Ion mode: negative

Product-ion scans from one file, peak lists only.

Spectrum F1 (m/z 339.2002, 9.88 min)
{"msms": [[339.201,100],[298.993,1],[296.011,2],[295.228,1],[183.012,1]]}

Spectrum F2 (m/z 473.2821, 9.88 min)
{"msms": [[473.282,100],[391.285,3],[328.982,1],[225.059,2]]}

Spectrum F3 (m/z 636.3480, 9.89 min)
{"msms": [[480.309,3],[255.232,3],[141.017,100]]}

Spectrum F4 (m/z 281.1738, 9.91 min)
{"msms": [[281.174,8],[199.171,100],[96.961,15]]}

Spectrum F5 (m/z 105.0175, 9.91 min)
{"msms": [[105.018,100],[94.656,58],[77.265,56]]}

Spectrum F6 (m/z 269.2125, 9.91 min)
{"msms": [[269.213,100],[225.223,2]]}

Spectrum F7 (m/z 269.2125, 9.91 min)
{"msms": [[269.213,100],[225.223,2]]}

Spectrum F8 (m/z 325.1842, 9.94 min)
{"msms": [[325.184,100],[304.983,2],[183.012,1]]}

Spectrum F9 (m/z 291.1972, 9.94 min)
{"msms": [[291.197,100],[236.207,10],[191.145,17],[186.999,11],[163.150,17],[148.051,10],[140.109,9],[135.118,13],[126.905,13],[97.887,8]]}

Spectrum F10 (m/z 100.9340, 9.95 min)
{"msms": [[101.025,1],[100.934,100],[99.927,43]]}

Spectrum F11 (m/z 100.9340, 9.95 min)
{"msms": [[101.025,1],[100.934,100],[99.927,43]]}

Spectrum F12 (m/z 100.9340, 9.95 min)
{"msms": [[101.025,1],[100.934,100],[99.927,43]]}

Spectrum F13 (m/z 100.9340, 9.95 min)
{"msms": [[101.025,1],[100.934,100],[99.927,43]]}

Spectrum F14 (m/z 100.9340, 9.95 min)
{"msms": [[101.025,1],[100.934,100],[99.927,43]]}

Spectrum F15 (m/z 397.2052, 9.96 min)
{"msms": [[397.205,100],[96.961,8]]}

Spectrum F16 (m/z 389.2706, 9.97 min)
{"msms": [[389.270,100],[345.280,2],[307.189,2]]}

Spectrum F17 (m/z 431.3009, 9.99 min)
{"msms": [[356.955,74],[315.135,77],[297.244,100],[148.108,75]]}

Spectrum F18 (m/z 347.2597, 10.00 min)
{"msms": [[347.260,100],[338.276,8],[299.748,7],[252.998,8],[160.180,7]]}

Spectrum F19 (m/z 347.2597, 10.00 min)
{"msms": [[347.260,100],[338.276,8],[299.748,7],[252.998,8],[160.180,7]]}

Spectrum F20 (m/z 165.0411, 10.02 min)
{"msms": [[165.041,37],[149.010,100],[145.030,7],[121.030,3]]}

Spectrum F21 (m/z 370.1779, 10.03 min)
{"msms": [[370.178,100],[96.961,3]]}

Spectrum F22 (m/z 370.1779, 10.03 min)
{"msms": [[370.178,100],[96.961,3]]}

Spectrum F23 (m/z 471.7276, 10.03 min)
{"msms": [[351.163,3],[224.062,100],[96.961,3]]}

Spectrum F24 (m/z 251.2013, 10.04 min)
{"msms": [[251.201,100],[233.191,1]]}

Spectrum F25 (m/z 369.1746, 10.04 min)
{"msms": [[369.175,100],[96.961,2]]}

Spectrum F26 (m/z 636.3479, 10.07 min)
{"msms": [[480.309,6],[255.233,3],[141.017,100]]}

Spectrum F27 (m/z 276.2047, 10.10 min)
{"msms": [[232.064,58],[218.173,57],[205.160,100],[185.997,66],[140.148,63],[118.078,64],[110.147,57],[78.037,61]]}

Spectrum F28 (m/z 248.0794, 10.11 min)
{"msms": [[248.080,100],[184.001,8],[150.831,1],[111.958,1]]}

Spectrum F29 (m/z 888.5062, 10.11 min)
{"msms": [[370.178,3],[369.175,100]]}

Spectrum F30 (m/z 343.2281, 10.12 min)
{"msms": [[343.228,5],[328.836,6],[322.157,6],[300.006,100],[293.979,5],[256.016,40],[227.985,12],[168.963,10],[158.962,6],[121.164,5],[112.142,5],[78.037,5],[75.975,4]]}
